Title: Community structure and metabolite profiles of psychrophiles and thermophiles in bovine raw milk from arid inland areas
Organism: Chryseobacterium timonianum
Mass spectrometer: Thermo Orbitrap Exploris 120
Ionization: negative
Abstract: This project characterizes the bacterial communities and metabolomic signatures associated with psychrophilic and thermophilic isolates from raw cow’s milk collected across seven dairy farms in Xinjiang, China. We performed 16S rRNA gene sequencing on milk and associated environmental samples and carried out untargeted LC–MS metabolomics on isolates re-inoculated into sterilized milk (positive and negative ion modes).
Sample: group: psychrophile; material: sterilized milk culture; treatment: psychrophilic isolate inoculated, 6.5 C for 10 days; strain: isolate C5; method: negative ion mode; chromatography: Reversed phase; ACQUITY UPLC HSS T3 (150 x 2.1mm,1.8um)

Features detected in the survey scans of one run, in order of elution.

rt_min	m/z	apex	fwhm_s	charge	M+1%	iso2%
5.25	246.0445	2.5e4	1	-	-	-
5.25	461.0086	2.0e4	13	-	-	-
5.25	215.8773	1.6e4	30	-	-	-
5.25	321.2208	1.3e5	2	1	19	-
5.25	439.2139	1.2e5	4	1	28	-
5.25	457.2247	4.7e4	4	-	-	-
5.25	489.3596	1.8e4	1	-	-	-
5.26	435.2297	1.4e5	5	1	30	-
5.26	397.2030	8.7e4	3	1	25	-
5.26	498.2258	8.5e4	5	1	28	-
5.26	367.1920	2.9e4	3	-	-	-
5.26	394.2636	2.7e4	11	-	-	-
5.26	256.8469	2.4e4	21	-	-	-
5.26	377.0737	2.1e4	1	-	-	-
5.26	671.0410	1.6e4	4	-	-	-
5.26	635.1276	6.0e4	2	-	-	-
5.26	553.1667	5.7e4	4	-	-	-
5.26	673.3716	2.7e4	3	1	57	-
5.26	427.0334	1.8e4	4	-	-	-
5.26	276.9324	1.6e4	23	-	-	-
5.27	735.0530	3.3e4	2	-	-	-
5.27	607.1509	2.4e4	3	-	-	-
5.27	115.0040	2.0e4	33	-	-	-
5.27	337.0076	9.9e4	2	-	-	-
5.27	118.9272	7.7e4	4	-	-	-
5.27	304.9815	5.4e4	3	-	-	-
5.27	485.1829	5.0e4	3	1	26	-
5.27	963.4101	3.6e4	3	1	60	-
5.27	324.1647	2.9e4	2	-	-	-
5.27	146.9663	1.6e4	11	-	-	-
5.27	533.0061	3.3e4	21	-	-	-
5.27	257.1764	2.2e4	2	-	-	-
5.27	698.1237	1.8e4	3	-	-	-
5.27	509.1027	1.7e4	4	-	-	-
5.27	229.1815	1.7e4	2	-	-	-
5.27	271.1205	1.6e4	25	-	-	-
5.28	341.2815	2.7e4	3	-	-	-
5.28	357.1017	2.5e4	1	-	-	-
5.28	458.0265	1.8e4	9	-	-	-
5.28	399.1823	1.8e4	2	-	-	-
5.28	123.9024	1.0e5	17	-	-	-
5.28	395.1871	8.6e4	2	1	23	-
5.28	459.2191	4.6e4	2	-	-	-
5.28	533.1385	3.7e4	12	-	-	-
5.28	404.2773	2.4e4	2	-	-	-
5.29	114.9344	1.3e5	1	-	-	-
5.29	590.3003	1.0e5	3	1	39	-
5.29	377.2587	5.6e4	3	-	-	-
5.29	785.1775	4.4e4	3	-	-	-
5.29	393.2684	1.7e4	2	-	-	-
5.29	800.5465	1.6e4	3	-	-	-
5.29	383.1872	1.3e5	4	1	25	-
5.29	578.0512	2.3e4	8	-	-	-
5.29	201.9066	1.8e4	19	-	-	-
5.29	453.2407	1.6e4	2	-	-	-
5.30	475.0364	4.1e4	24	-	-	-
5.30	411.1821	3.8e4	5	-	-	-
5.30	559.3099	2.0e4	4	-	-	-
5.30	215.0519	1.9e4	3	-	-	-
5.30	837.0845	2.3e4	1	-	-	-
5.31	500.2412	7.8e4	3	1	32	-
5.31	435.1826	5.0e4	2	1	30	-
5.31	348.0120	2.4e4	5	-	-	-
5.31	155.0103	1.9e4	22	-	-	-
5.31	182.9938	1.6e4	36	-	-	-
5.31	555.1815	1.5e5	2	1	48	-
5.31	425.1251	8.2e4	3	1	26	-
5.31	737.1596	7.3e4	2	1	25	-
5.31	313.2392	5.2e4	8	-	-	-
5.32	473.2209	9.2e4	4	1	40	34
5.32	351.0349	8.0e4	3	1	22	45
5.32	218.0939	5.7e4	2	-	-	-
5.32	488.1209	4.2e4	2	-	-	-
5.32	299.0447	3.9e4	3	-	-	-
5.32	441.1045	3.0e4	11	-	-	-
5.32	899.7040	2.7e4	5	-	-	-
5.32	537.9888	2.5e4	16	-	-	-
5.32	907.1732	2.4e4	3	-	-	-
5.32	543.0620	1.6e4	1	-	-	-
5.32	298.0476	5.0e4	2	-	-	-
5.32	283.1920	5.0e4	4	-	-	-
5.32	245.1188	4.1e4	2	-	-	-
5.32	315.0583	3.4e4	3	-	-	-
5.32	153.8690	3.3e4	3	-	-	-
5.32	573.1481	3.1e4	2	-	-	-
5.32	777.2698	3.0e4	4	-	-	-
5.32	657.0128	2.6e4	10	-	-	-
5.32	716.5245	2.5e4	3	-	-	-
5.32	112.0520	2.5e4	19	-	-	-
5.32	541.0762	2.1e4	3	-	-	-
5.32	314.8964	2.0e4	10	-	-	-
5.32	284.2237	1.9e4	2	-	-	-
5.32	378.0542	1.9e4	2	-	-	-
5.33	217.8543	1.6e5	3	-	-	-
5.33	292.8372	5.4e4	2	-	-	-
5.33	803.3274	4.9e4	1	-	-	-
5.33	235.1216	2.3e4	2	-	-	-
5.33	385.0978	2.3e4	2	-	-	-
5.33	683.0104	2.2e4	2	-	-	-
5.33	727.2551	1.8e5	2	1	62	40
